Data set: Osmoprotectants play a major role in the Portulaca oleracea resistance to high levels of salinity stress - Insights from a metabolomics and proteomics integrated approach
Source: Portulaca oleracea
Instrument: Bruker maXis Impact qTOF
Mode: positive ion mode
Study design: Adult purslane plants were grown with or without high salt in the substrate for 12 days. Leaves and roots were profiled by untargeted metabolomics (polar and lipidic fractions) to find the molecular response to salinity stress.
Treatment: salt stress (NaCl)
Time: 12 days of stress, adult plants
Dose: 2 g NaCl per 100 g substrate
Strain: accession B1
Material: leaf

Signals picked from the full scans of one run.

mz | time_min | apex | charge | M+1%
297.243 | 7.97 | 9.0e2 | - | -
874.968 | 7.97 | 8.4e2 | - | -
495.834 | 7.98 | 1.2e3 | - | -
619.546 | 7.99 | 9.8e2 | - | -
327.009 | 8.00 | 1.5e3 | - | -
867.624 | 8.00 | 1.2e3 | 2 | 88
809.580 | 8.01 | 1.3e3 | - | -
354.285 | 8.02 | 8.2e2 | - | -
739.206 | 8.03 | 8.5e2 | - | -
453.785 | 8.04 | 9.4e2 | - | -
803.579 | 8.05 | 1.3e3 | 1 | 66
797.248 | 8.05 | 8.4e2 | - | -
894.318 | 8.06 | 1.0e3 | - | -
359.316 | 8.07 | 8.5e2 | - | -
816.930 | 8.08 | 1.0e3 | - | -
913.667 | 8.08 | 9.3e2 | - | -
433.334 | 8.08 | 9.0e2 | - | -
297.243 | 8.09 | 9.1e2 | - | -
879.824 | 8.09 | 8.8e2 | - | -
372.320 | 8.10 | 1.3e3 | - | -
468.392 | 8.10 | 9.9e2 | - | -
797.918 | 8.10 | 9.4e2 | - | -
836.611 | 8.10 | 8.7e2 | - | -
623.034 | 8.10 | 8.6e2 | - | -
1041.750 | 8.11 | 1.0e3 | 1 | 65
850.632 | 8.11 | 9.7e2 | - | -
377.328 | 8.11 | 8.5e2 | - | -
797.582 | 8.13 | 1.1e3 | - | -
353.268 | 8.13 | 9.4e2 | - | -
875.306 | 8.13 | 8.6e2 | - | -
638.588 | 8.13 | 8.2e2 | - | -
882.697 | 8.13 | 1.9e3 | - | -
424.898 | 8.13 | 1.2e3 | - | -
570.444 | 8.14 | 9.3e2 | - | -
805.609 | 8.16 | 1.1e3 | - | -
371.229 | 8.16 | 9.2e2 | - | -
926.164 | 8.17 | 9.7e2 | - | -
838.602 | 8.17 | 9.3e2 | - | -
569.434 | 8.18 | 1.8e3 | - | -
855.624 | 8.18 | 1.1e3 | - | -
1048.807 | 8.18 | 1.0e3 | - | -
769.671 | 8.18 | 2.2e3 | - | -
788.588 | 8.18 | 1.9e3 | - | -
791.599 | 8.18 | 1.5e3 | - | -
778.234 | 8.18 | 1.0e3 | - | -
473.831 | 8.18 | 9.2e2 | - | -
763.606 | 8.18 | 8.7e2 | - | -
904.838 | 8.19 | 1.0e3 | - | -
453.785 | 8.19 | 8.2e2 | - | -
883.702 | 8.20 | 1.7e3 | - | -
773.622 | 8.20 | 1.5e3 | 1 | 62
766.652 | 8.20 | 1.1e3 | - | -
952.360 | 8.20 | 8.5e2 | - | -
772.613 | 8.21 | 1.1e3 | - | -
770.674 | 8.22 | 1.3e3 | - | -
771.608 | 8.22 | 1.3e3 | - | -
971.710 | 8.22 | 9.2e2 | - | -
780.559 | 8.23 | 9.8e2 | 2 | 112
433.333 | 8.23 | 9.0e2 | - | -
839.103 | 8.24 | 1.1e3 | - | -
955.688 | 8.24 | 9.3e2 | - | -
1012.727 | 8.25 | 9.4e2 | - | -
300.929 | 8.26 | 9.6e2 | - | -
300.897 | 8.27 | 1.1e3 | - | -
739.207 | 8.27 | 9.6e2 | 3 | 108
482.407 | 8.28 | 1.1e3 | - | -
1049.811 | 8.28 | 1.0e3 | - | -
816.930 | 8.28 | 8.6e2 | - | -
758.225 | 8.28 | 8.6e2 | - | -
424.365 | 8.28 | 8.2e2 | - | -
359.317 | 8.28 | 8.2e2 | - | -
345.136 | 8.29 | 1.2e3 | - | -
873.710 | 8.29 | 1.1e3 | - | -
664.468 | 8.29 | 9.6e2 | - | -
955.189 | 8.29 | 8.2e2 | - | -
642.805 | 8.30 | 9.4e2 | - | -
913.667 | 8.31 | 1.0e3 | - | -
315.158 | 8.31 | 9.9e2 | - | -
763.607 | 8.31 | 9.6e2 | - | -
954.687 | 8.33 | 1.2e3 | - | -
739.875 | 8.33 | 1.1e3 | - | -
892.680 | 8.33 | 1.0e3 | 1 | 67
327.079 | 8.33 | 9.2e2 | - | -
797.582 | 8.33 | 8.1e2 | - | -
925.666 | 8.33 | 1.1e3 | 2 | 86
778.570 | 8.33 | 8.6e2 | - | -
461.363 | 8.33 | 8.2e2 | - | -
473.829 | 8.34 | 8.4e2 | - | -
433.334 | 8.35 | 8.4e2 | - | -
378.901 | 8.36 | 8.8e2 | - | -
322.916 | 8.36 | 8.4e2 | - | -
509.850 | 8.37 | 8.7e2 | - | -
751.541 | 8.38 | 1.0e3 | - | -
1521.978 | 8.38 | 9.2e2 | - | -
377.328 | 8.38 | 9.4e2 | - | -
719.859 | 8.38 | 8.5e2 | - | -
297.244 | 8.39 | 9.8e2 | - | -
782.645 | 8.39 | 9.6e2 | - | -
310.914 | 8.40 | 1.9e3 | - | -
306.895 | 8.40 | 1.1e3 | - | -
